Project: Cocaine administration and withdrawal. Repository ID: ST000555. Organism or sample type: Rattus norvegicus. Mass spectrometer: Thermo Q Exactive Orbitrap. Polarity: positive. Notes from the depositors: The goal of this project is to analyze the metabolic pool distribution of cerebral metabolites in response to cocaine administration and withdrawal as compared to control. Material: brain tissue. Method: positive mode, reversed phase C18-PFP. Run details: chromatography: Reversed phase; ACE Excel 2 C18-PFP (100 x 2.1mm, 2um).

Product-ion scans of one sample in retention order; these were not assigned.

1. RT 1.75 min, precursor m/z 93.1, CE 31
peak,Ion m/z,Abund %
1,75.1,100
2,57.0,13

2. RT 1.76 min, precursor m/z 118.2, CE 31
peak,Ion m/z,Abund %
1,72.1,100

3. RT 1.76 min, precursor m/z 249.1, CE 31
peak,Ion m/z,Abund %
1,231.0,100
2,207.1,27
3,203.0,10
4,189.0,3
5,161.0,24
6,144.1,30
7,120.1,21

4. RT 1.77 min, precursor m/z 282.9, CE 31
peak,Ion m/z,Abund %
1,137.1,100

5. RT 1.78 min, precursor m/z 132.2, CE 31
peak,Ion m/z,Abund %
1,86.1,100

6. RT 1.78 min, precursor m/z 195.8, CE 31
peak,Ion m/z,Abund %
1,179.0,13
2,178.1,100
3,177.1,26
4,168.2,2
5,167.1,3
6,164.1,67
7,163.3,9
8,154.1,35
9,153.2,2
10,152.2,2
11,151.0,13
12,150.1,5
13,149.1,37
14,138.2,7
15,137.2,10
16,133.1,27
17,107.1,3
18,89.1,26
19,70.2,7

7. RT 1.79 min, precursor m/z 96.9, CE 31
peak,Ion m/z,Abund %
1,79.1,100
2,69.2,66
3,68.4,5
4,67.2,4
5,55.2,41

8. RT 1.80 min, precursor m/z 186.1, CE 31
peak,Ion m/z,Abund %
1,170.1,37
2,169.1,93
3,168.3,65
4,167.0,100
5,158.1,12
6,157.2,22
7,154.0,7
8,153.0,7
9,151.1,12
10,149.2,10
11,143.0,10
12,142.1,6
13,140.1,14
14,139.1,21
15,138.1,7
16,126.2,7
17,123.2,21
18,120.0,6
19,111.1,8
20,110.2,50
21,103.2,6
22,102.2,9

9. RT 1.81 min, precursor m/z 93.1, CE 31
peak,Ion m/z,Abund %
1,75.1,100
2,57.1,13

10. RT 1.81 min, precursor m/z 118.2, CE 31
peak,Ion m/z,Abund %
1,72.1,100

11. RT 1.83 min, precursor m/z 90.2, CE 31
peak,Ion m/z,Abund %
1,73.2,3
2,72.1,100
3,62.2,32
4,61.4,15
5,60.4,3

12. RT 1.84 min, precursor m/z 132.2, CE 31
peak,Ion m/z,Abund %
1,86.1,100

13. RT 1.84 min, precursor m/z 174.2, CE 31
peak,Ion m/z,Abund %
1,157.2,3
2,128.2,100
3,127.2,18

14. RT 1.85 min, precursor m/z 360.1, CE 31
peak,Ion m/z,Abund %
1,198.1,100
2,180.2,4
3,124.1,3

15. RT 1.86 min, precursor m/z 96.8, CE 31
peak,Ion m/z,Abund %
1,79.1,100
2,69.2,73
3,55.3,22

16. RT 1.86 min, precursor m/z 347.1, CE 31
peak,Ion m/z,Abund %
1,174.2,100
2,128.2,5

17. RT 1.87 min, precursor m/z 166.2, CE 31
peak,Ion m/z,Abund %
1,149.1,4
2,121.2,4
3,120.1,100

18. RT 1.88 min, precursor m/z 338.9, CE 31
peak,Ion m/z,Abund %
1,321.2,3
2,320.1,2
3,174.1,40
4,173.1,33
5,167.2,32
6,166.1,100
7,120.1,7

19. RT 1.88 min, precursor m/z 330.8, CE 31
peak,Ion m/z,Abund %
1,166.1,100
2,120.1,6

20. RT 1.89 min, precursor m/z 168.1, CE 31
peak,Ion m/z,Abund %
1,150.0,5
2,122.1,4
3,121.1,100
4,120.2,23

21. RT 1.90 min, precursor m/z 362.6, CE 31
peak,Ion m/z,Abund %
1,354.1,2
2,353.0,3
3,345.2,10
4,344.2,100
5,343.2,4
6,326.3,3
7,317.3,3
8,316.0,5
9,302.2,2
10,301.1,3
11,286.3,2
12,200.2,2
13,198.0,2
14,197.1,5
15,196.2,3
16,195.1,2
17,166.2,3

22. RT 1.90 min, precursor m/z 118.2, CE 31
peak,Ion m/z,Abund %
1,72.1,100

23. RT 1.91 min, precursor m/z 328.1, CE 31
peak,Ion m/z,Abund %
1,310.2,100

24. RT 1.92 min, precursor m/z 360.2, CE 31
peak,Ion m/z,Abund %
1,198.1,100
2,180.2,3
3,124.0,3

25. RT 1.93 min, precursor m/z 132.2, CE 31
peak,Ion m/z,Abund %
1,86.1,100

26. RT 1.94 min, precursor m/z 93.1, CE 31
peak,Ion m/z,Abund %
1,75.1,100
2,57.2,16

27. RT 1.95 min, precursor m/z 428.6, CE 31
peak,Ion m/z,Abund %
1,348.3,3
2,347.7,100

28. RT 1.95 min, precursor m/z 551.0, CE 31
peak,Ion m/z,Abund %
1,533.1,3
2,389.0,100
3,330.2,7
4,198.1,5
5,196.1,27
6,192.1,6

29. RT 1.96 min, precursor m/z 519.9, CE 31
peak,Ion m/z,Abund %
1,357.9,25
2,196.1,100
3,154.1,3

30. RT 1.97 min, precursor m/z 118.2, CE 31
peak,Ion m/z,Abund %
1,72.1,100

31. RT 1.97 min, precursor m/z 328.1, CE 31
peak,Ion m/z,Abund %
1,310.1,100

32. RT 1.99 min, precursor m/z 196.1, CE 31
peak,Ion m/z,Abund %
1,181.0,6
2,179.1,3
3,178.1,4
4,177.1,9
5,169.2,4
6,168.1,55
7,164.0,100
8,151.1,3
9,140.1,4
10,133.1,13
11,121.1,53
12,89.2,12
13,70.2,5

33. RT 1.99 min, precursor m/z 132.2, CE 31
peak,Ion m/z,Abund %
1,86.1,100

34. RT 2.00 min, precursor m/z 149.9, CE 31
peak,Ion m/z,Abund %
1,133.0,100
2,132.3,18
3,131.0,10
4,122.1,4
5,121.0,39
6,104.1,4
7,103.1,3

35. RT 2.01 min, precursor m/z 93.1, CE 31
peak,Ion m/z,Abund %
1,77.0,2
2,75.1,100
3,61.3,2
4,57.1,11

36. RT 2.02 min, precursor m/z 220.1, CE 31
peak,Ion m/z,Abund %
1,202.1,100
2,184.1,24
3,174.1,3
4,116.1,4
5,90.1,39
6,72.1,2

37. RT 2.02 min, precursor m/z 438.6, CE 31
peak,Ion m/z,Abund %
1,429.5,18
2,426.2,13
3,421.1,100
4,420.0,71
5,414.8,18
6,409.9,15
7,406.2,24
8,401.3,40
9,400.3,17
10,396.7,13
11,394.5,21
12,388.7,14
13,379.0,23
14,376.1,12
15,373.2,34
16,370.7,13
17,366.1,15
18,362.9,26
19,276.1,19
20,223.2,41
21,196.1,44
22,147.8,13

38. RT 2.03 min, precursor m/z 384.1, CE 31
peak,Ion m/z,Abund %
1,253.1,5
2,252.1,100

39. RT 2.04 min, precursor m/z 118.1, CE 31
peak,Ion m/z,Abund %
1,72.1,100

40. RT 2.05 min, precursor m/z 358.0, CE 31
peak,Ion m/z,Abund %
1,196.1,100
2,154.1,3
3,137.1,3

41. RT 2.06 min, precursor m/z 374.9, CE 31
peak,Ion m/z,Abund %
1,366.4,12
2,360.4,5
3,359.1,12
4,358.0,100
5,357.2,53
6,356.1,30
7,352.8,5
8,346.3,9
9,343.1,7
10,342.3,8
11,340.2,51
12,330.3,8
13,315.5,9
14,312.9,5
15,300.1,8
16,299.1,53
17,282.1,5
18,274.2,5
19,271.2,9
20,243.1,6
21,225.1,5
22,175.2,5

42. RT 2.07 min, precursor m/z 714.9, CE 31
peak,Ion m/z,Abund %
1,704.0,3
2,698.7,2
3,697.4,9
4,696.2,9
5,695.1,9
6,688.0,3
7,681.4,5
8,678.6,3
9,677.5,3
10,670.9,3
11,670.0,2
12,664.7,5
13,661.5,2
14,659.8,4
15,654.5,2
16,626.8,4
17,553.0,5
18,552.0,6
19,528.8,3
20,520.0,4
21,511.6,2
22,357.9,100

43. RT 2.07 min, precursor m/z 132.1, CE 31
peak,Ion m/z,Abund %
1,86.1,100

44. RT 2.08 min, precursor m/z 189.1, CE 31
peak,Ion m/z,Abund %
1,171.1,57
2,143.1,100
3,132.2,19

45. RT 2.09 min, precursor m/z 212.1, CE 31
peak,Ion m/z,Abund %
1,193.9,100
2,169.1,10
3,168.1,3
4,150.1,7
5,100.2,2

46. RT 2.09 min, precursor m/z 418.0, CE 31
peak,Ion m/z,Abund %
1,406.9,7
2,401.0,3
3,400.1,100
4,387.8,2
5,384.3,5

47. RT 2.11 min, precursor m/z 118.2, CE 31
peak,Ion m/z,Abund %
1,72.1,100

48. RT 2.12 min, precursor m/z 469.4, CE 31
peak,Ion m/z,Abund %
1,453.9,8
2,452.5,3
3,451.4,42
4,450.2,28
5,448.1,5
6,431.8,4
7,423.0,3
8,419.2,5
9,376.0,3
10,336.3,3
11,285.3,4
12,280.2,7
13,271.2,5
14,257.2,4
15,256.2,13
16,235.1,3
17,211.2,3
18,186.2,8
19,185.1,100
20,158.2,6
21,157.2,78
22,156.1,4

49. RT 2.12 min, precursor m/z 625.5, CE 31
peak,Ion m/z,Abund %
1,614.3,3
2,613.4,6
3,609.9,10
4,607.6,23
5,604.7,5
6,601.7,9
7,579.5,9
8,573.1,4
9,572.0,21
10,564.0,100
11,559.3,4
12,540.4,18
13,532.2,8
14,504.4,9
15,503.5,62
16,494.4,4
17,486.0,4
18,419.1,11
19,391.1,5
20,275.2,4
21,256.1,6
22,185.1,5

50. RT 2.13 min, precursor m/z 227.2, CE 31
peak,Ion m/z,Abund %
1,210.2,2
2,209.2,100
3,100.2,4

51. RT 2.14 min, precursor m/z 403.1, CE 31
peak,Ion m/z,Abund %
1,386.1,11
2,385.1,9
3,368.0,3
4,361.2,3
5,358.2,10
6,357.2,100
7,316.2,2
8,315.2,26

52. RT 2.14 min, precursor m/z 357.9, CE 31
peak,Ion m/z,Abund %
1,348.8,4
2,343.9,4
3,341.1,4
4,340.2,14
5,339.1,16
6,334.9,6
7,329.2,6
8,326.1,8
9,315.2,10
10,314.1,3
11,312.2,7
12,311.2,7
13,295.2,4
14,287.1,6
15,271.4,5
16,270.4,5
17,269.2,24
18,259.2,5
19,245.2,6
20,243.1,4
21,209.1,4
22,196.1,100

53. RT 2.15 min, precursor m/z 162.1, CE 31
peak,Ion m/z,Abund %
1,162.2,69
2,145.0,88
3,144.1,100
4,143.1,58
5,135.2,9
6,134.2,52
7,133.1,29
8,132.0,59
9,129.9,31
10,129.0,13
11,119.1,18
12,118.1,18
13,117.1,72
14,116.2,29
15,115.1,8
16,114.2,7
17,106.2,9
18,105.1,17
19,102.1,13
20,100.1,12
21,87.1,10
22,60.2,7

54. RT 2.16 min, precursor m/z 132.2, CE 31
peak,Ion m/z,Abund %
1,86.1,100

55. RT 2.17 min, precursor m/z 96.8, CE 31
peak,Ion m/z,Abund %
1,97.1,7
2,88.1,3
3,79.1,100
4,69.1,70
5,68.3,8
6,67.0,11
7,55.2,35

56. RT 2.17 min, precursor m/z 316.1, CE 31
peak,Ion m/z,Abund %
1,271.1,14
2,270.1,100

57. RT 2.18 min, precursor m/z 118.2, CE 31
peak,Ion m/z,Abund %
1,72.1,100

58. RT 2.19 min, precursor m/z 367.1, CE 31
peak,Ion m/z,Abund %
1,349.1,100
2,331.1,11
3,271.1,3
4,229.2,12

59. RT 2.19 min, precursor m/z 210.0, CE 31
peak,Ion m/z,Abund %
1,193.1,33
2,192.2,100
3,191.2,23

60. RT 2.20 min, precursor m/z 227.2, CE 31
peak,Ion m/z,Abund %
1,210.2,2
2,209.2,100
3,117.2,2
4,100.2,6

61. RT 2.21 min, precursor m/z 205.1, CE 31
peak,Ion m/z,Abund %
1,188.2,100

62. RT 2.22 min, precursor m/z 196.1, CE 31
peak,Ion m/z,Abund %
1,179.1,6
2,154.0,100
3,137.1,43

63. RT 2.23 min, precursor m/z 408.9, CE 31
peak,Ion m/z,Abund %
1,205.1,100
2,188.2,28
